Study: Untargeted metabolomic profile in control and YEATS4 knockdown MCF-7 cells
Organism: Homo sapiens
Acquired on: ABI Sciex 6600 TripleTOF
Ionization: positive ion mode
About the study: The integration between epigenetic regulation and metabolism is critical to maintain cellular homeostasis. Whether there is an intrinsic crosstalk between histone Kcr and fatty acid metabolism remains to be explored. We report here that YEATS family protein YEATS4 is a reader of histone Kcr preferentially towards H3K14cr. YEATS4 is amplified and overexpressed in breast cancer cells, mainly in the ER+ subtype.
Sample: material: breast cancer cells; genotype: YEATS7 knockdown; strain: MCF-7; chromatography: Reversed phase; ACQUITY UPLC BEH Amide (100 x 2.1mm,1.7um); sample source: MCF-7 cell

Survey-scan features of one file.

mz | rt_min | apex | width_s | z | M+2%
792.587 | 1.63 | 1.3e4 | 17 | - | -
144.070 | 1.63 | 7.1e3 | 8 | - | -
798.632 | 1.63 | 3.5e3 | 21 | 1 | -
251.106 | 1.64 | 3.8e3 | 15 | 1 | -
800.648 | 1.64 | 2.4e3 | 16 | 1 | -
623.527 | 1.64 | 2.1e3 | 17 | 1 | -
74.062 | 1.65 | 8.8e3 | 5 | 1 | -
161.097 | 1.65 | 3.9e3 | 8 | - | -
776.553 | 1.65 | 2.4e3 | 15 | - | -
432.296 | 1.67 | 4.9e3 | 10 | 1 | -
763.541 | 1.67 | 4.1e3 | 13 | - | -
202.187 | 1.68 | 1.8e3 | 10 | - | -
777.562 | 1.68 | 1.4e3 | 17 | - | -
61.041 | 1.69 | 2.4e3 | 4 | - | -
520.355 | 1.69 | 2.0e3 | 6 | - | -
122.063 | 1.70 | 2.7e3 | 13 | - | -
597.512 | 1.70 | 2.1e3 | 17 | 1 | -
770.600 | 1.71 | 1.2e4 | 15 | 1 | -
204.112 | 1.71 | 1.7e3 | 8 | - | -
740.551 | 1.72 | 1.2e4 | 22 | 1 | -
340.303 | 1.72 | 1.3e3 | 14 | - | -
736.522 | 1.73 | 9.5e3 | 11 | 1 | -
371.326 | 1.73 | 1.7e3 | 8 | - | -
601.543 | 1.73 | 1.4e3 | 11 | 1 | -
756.270 | 1.75 | 3.2e3 | 10 | - | -
813.611 | 1.75 | 2.4e3 | 5 | - | -
797.569 | 1.75 | 2.0e3 | 7 | - | -
339.304 | 1.76 | 6.0e3 | 12 | - | -
775.635 | 1.76 | 5.1e3 | 15 | - | -
796.555 | 1.76 | 3.4e3 | 7 | - | -
650.500 | 1.76 | 2.5e3 | 9 | - | -
815.622 | 1.76 | 2.1e3 | 7 | - | -
724.524 | 1.76 | 1.4e3 | 6 | - | -
686.225 | 1.76 | 1.3e3 | 8 | - | -
742.568 | 1.77 | 1.0e4 | 15 | 1 | -
476.326 | 1.77 | 4.1e3 | 8 | 1 | -
610.213 | 1.77 | 3.3e3 | 4 | - | -
538.188 | 1.77 | 2.1e3 | 6 | - | -
801.575 | 1.78 | 1.7e3 | 10 | - | -
712.518 | 1.80 | 3.6e3 | 14 | - | -
267.154 | 1.80 | 3.6e3 | 14 | - | -
750.540 | 1.80 | 2.6e3 | 15 | 1 | -
253.117 | 1.80 | 2.5e3 | 10 | - | -
169.138 | 1.80 | 1.9e3 | 3 | - | -
729.310 | 1.80 | 1.9e3 | 8 | - | -
757.269 | 1.80 | 1.6e3 | 8 | - | -
730.330 | 1.81 | 4.4e3 | 9 | - | -
575.526 | 1.81 | 4.3e3 | 13 | - | -
728.323 | 1.81 | 4.0e3 | 9 | - | -
326.389 | 1.81 | 3.2e3 | 3 | - | -
803.587 | 1.81 | 2.7e3 | 6 | - | -
838.669 | 1.81 | 1.6e3 | 7 | - | -
816.630 | 1.81 | 1.3e3 | 9 | - | -
703.388 | 1.82 | 2.0e3 | 4 | - | -
184.079 | 1.83 | 3.9e3 | 13 | - | -
702.389 | 1.85 | 4.4e3 | 11 | - | -
710.504 | 1.85 | 2.4e3 | 11 | - | -
812.637 | 1.85 | 1.8e3 | 4 | - | -
360.378 | 1.85 | 1.6e3 | 3 | - | -
723.594 | 1.85 | 1.5e3 | 11 | - | -
681.546 | 1.86 | 3.8e3 | 5 | - | -
714.536 | 1.87 | 7.9e3 | 13 | 1 | -
724.518 | 1.87 | 3.0e3 | 8 | 1 | -
368.438 | 1.87 | 3.0e3 | 3 | 1 | -
703.380 | 1.87 | 2.9e3 | 4 | - | -
713.526 | 1.87 | 2.2e3 | 16 | - | -
822.595 | 1.87 | 1.7e3 | 11 | - | -
285.108 | 1.87 | 1.6e3 | 12 | - | -
171.155 | 1.87 | 1.3e3 | 3 | - | -
332.344 | 1.88 | 4.2e3 | 2 | - | -
547.494 | 1.88 | 3.1e3 | 7 | 1 | -
371.329 | 1.88 | 3.0e3 | 76 | - | -
538.184 | 1.88 | 2.7e3 | 59 | - | -
520.350 | 1.88 | 2.7e3 | 16 | - | -
685.232 | 1.88 | 1.9e3 | 19 | - | -
818.621 | 1.88 | 1.7e3 | 6 | - | -
800.605 | 1.88 | 1.5e3 | 6 | - | -
848.614 | 1.88 | 1.4e3 | 8 | - | -
716.361 | 1.88 | 1.3e3 | 9 | - | -
340.273 | 1.89 | 3.6e3 | 12 | - | -
611.208 | 1.89 | 3.3e3 | 22 | - | -
520.355 | 1.89 | 3.1e3 | 10 | - | -
743.512 | 1.89 | 2.5e3 | 6 | - | -
824.613 | 1.89 | 1.8e3 | 17 | - | -
163.139 | 1.89 | 1.4e3 | 9 | - | -
549.504 | 1.89 | 1.3e3 | 12 | - | -
116.074 | 1.90 | 2.2e3 | 9 | - | -
771.553 | 1.90 | 2.1e3 | 5 | - | -
521.477 | 1.90 | 1.5e3 | 8 | - | -
823.593 | 1.90 | 1.4e3 | 6 | - | -
298.358 | 1.91 | 7.3e3 | 4 | 1 | -
662.503 | 1.91 | 5.1e3 | 10 | - | -
312.374 | 1.91 | 4.0e3 | 4 | - | -
790.587 | 1.91 | 3.7e3 | 8 | - | -
665.522 | 1.91 | 2.8e3 | 10 | 1 | -
675.505 | 1.91 | 1.7e3 | 8 | - | -
608.410 | 1.91 | 1.6e3 | 16 | - | -
378.202 | 1.91 | 1.6e3 | 5 | - | -
557.309 | 1.91 | 1.5e3 | 5 | - | -
160.048 | 1.91 | 1.3e3 | 3 | - | -
311.268 | 1.92 | 2.0e3 | 11 | - | -
284.342 | 1.94 | 7.0e3 | 4 | 1 | -
664.517 | 1.94 | 6.7e3 | 9 | - | -
674.500 | 1.94 | 3.0e3 | 8 | - | -
698.502 | 1.94 | 2.9e3 | 10 | 1 | -
711.513 | 1.94 | 1.5e3 | 8 | - | -
313.286 | 1.94 | 1.4e3 | 5 | - | -
244.271 | 1.95 | 6.0e3 | 5 | 1 | -
83.062 | 1.95 | 2.5e3 | 25 | - | -
791.591 | 1.95 | 1.5e3 | 7 | - | -
748.578 | 1.96 | 6.7e3 | 6 | - | -
167.087 | 1.96 | 5.1e3 | 20 | - | -
170.076 | 1.96 | 2.6e3 | 59 | - | -
663.501 | 1.96 | 2.3e3 | 6 | - | -
280.172 | 1.96 | 2.2e3 | 43 | - | -
800.612 | 1.96 | 1.7e3 | 16 | - | -
672.484 | 1.96 | 1.5e3 | 6 | 1 | -
304.296 | 1.96 | 1.4e3 | 5 | - | -
256.309 | 1.97 | 8.7e3 | 4 | 1 | -
132.048 | 1.97 | 2.8e3 | 14 | - | -
648.484 | 1.97 | 2.1e3 | 8 | 1 | -
564.382 | 1.97 | 1.9e3 | 15 | 1 | -
650.501 | 1.98 | 1.4e4 | 6 | 1 | 9
802.627 | 1.98 | 2.5e3 | 8 | 1 | -
798.591 | 1.98 | 2.3e3 | 9 | 1 | -
173.076 | 1.98 | 2.2e3 | 37 | - | -
336.186 | 2.00 | 3.5e3 | 4 | - | -
798.598 | 2.00 | 2.5e3 | 8 | 1 | -
272.305 | 2.00 | 1.7e3 | 7 | - | -
475.298 | 2.01 | 1.9e3 | 6 | 1 | -
878.607 | 2.01 | 1.6e3 | 5 | 1 | -
208.177 | 2.02 | 9.9e3 | 12 | 1 | -
266.183 | 2.02 | 6.9e3 | 3 | 1 | -
908.652 | 2.02 | 5.3e3 | 3 | 1 | -
912.686 | 2.02 | 3.4e3 | 3 | 1 | 27
910.669 | 2.02 | 3.3e3 | 3 | 1 | -
107.052 | 2.02 | 2.7e3 | 28 | - | -
198.191 | 2.02 | 2.5e3 | 10 | 1 | -
180.180 | 2.02 | 2.2e3 | 10 | - | -
880.619 | 2.02 | 1.6e3 | 5 | 1 | -
854.604 | 2.03 | 7.0e3 | 5 | 1 | -
882.636 | 2.03 | 4.5e3 | 3 | 1 | -
359.249 | 2.03 | 3.8e3 | 11 | 1 | -
493.311 | 2.03 | 2.6e3 | 10 | 1 | -
475.303 | 2.03 | 2.0e3 | 6 | - | -
852.585 | 2.03 | 1.7e3 | 4 | 1 | -
190.095 | 2.03 | 1.4e3 | 7 | - | -
856.618 | 2.04 | 5.1e3 | 6 | 1 | -
855.604 | 2.04 | 3.4e3 | 7 | - | -
858.636 | 2.04 | 3.4e3 | 6 | 1 | -
511.322 | 2.04 | 2.3e3 | 10 | 1 | -
736.542 | 2.04 | 1.9e3 | 4 | - | -
302.316 | 2.04 | 1.8e3 | 5 | 1 | -
776.612 | 2.05 | 1.1e4 | 10 | 1 | -
774.596 | 2.05 | 6.2e3 | 12 | 1 | -
171.155 | 2.05 | 3.9e3 | 7 | - | -
137.049 | 2.05 | 2.5e3 | 7 | - | -
112.054 | 2.05 | 2.3e3 | 17 | - | -
888.682 | 2.05 | 2.2e3 | 5 | 1 | -
160.047 | 2.05 | 1.8e3 | 8 | - | -
131.072 | 2.05 | 1.4e3 | 26 | - | -
860.652 | 2.06 | 1.3e4 | 4 | 1 | -
890.701 | 2.06 | 2.6e3 | 4 | 1 | 26
828.585 | 2.07 | 7.2e3 | 4 | 1 | -
820.620 | 2.07 | 5.7e3 | 5 | 1 | -
818.603 | 2.07 | 4.9e3 | 5 | 1 | -
266.098 | 2.07 | 4.6e3 | 8 | - | -
822.633 | 2.07 | 4.4e3 | 5 | 1 | -
846.577 | 2.07 | 2.3e3 | 3 | 1 | -
304.311 | 2.07 | 2.1e3 | 3 | - | -
796.615 | 2.09 | 8.6e3 | 3 | 1 | -
826.572 | 2.09 | 3.2e3 | 3 | 1 | -
848.652 | 2.09 | 2.9e3 | 4 | 1 | -
842.604 | 2.09 | 2.7e3 | 3 | 1 | -
88.078 | 2.09 | 1.7e3 | 39 | - | -
816.585 | 2.09 | 1.6e3 | 5 | 1 | -
802.568 | 2.10 | 9.6e3 | 4 | 1 | -
750.593 | 2.10 | 4.5e3 | 15 | 1 | -
452.239 | 2.10 | 2.1e3 | 9 | 1 | -
204.112 | 2.10 | 1.7e3 | 13 | - | -
120.084 | 2.10 | 1.4e3 | 31 | - | -
792.587 | 2.11 | 1.2e4 | 5 | 1 | -
748.584 | 2.11 | 1.1e4 | 12 | 1 | -
814.667 | 2.11 | 5.0e3 | 3 | 1 | -
798.630 | 2.11 | 4.0e3 | 3 | 1 | -
676.486 | 2.11 | 3.1e3 | 4 | 1 | -
318.313 | 2.12 | 8.5e3 | 5 | 1 | -
800.652 | 2.12 | 3.1e3 | 5 | - | -
282.130 | 2.12 | 2.7e3 | 7 | 1 | -
83.062 | 2.12 | 2.3e3 | 6 | - | -
824.590 | 2.12 | 2.0e3 | 3 | 1 | -
770.599 | 2.13 | 1.3e4 | 3 | 1 | -
298.357 | 2.13 | 1.9e3 | 6 | - | -
626.546 | 2.13 | 1.5e3 | 5 | - | -
796.561 | 2.14 | 6.5e3 | 3 | 1 | -
756.271 | 2.14 | 3.3e3 | 3 | 1 | -
625.542 | 2.14 | 2.2e3 | 7 | - | -
398.777 | 2.14 | 1.8e3 | 3 | - | -
623.526 | 2.14 | 1.7e3 | 3 | 1 | -
284.306 | 2.14 | 1.7e3 | 9 | 1 | -
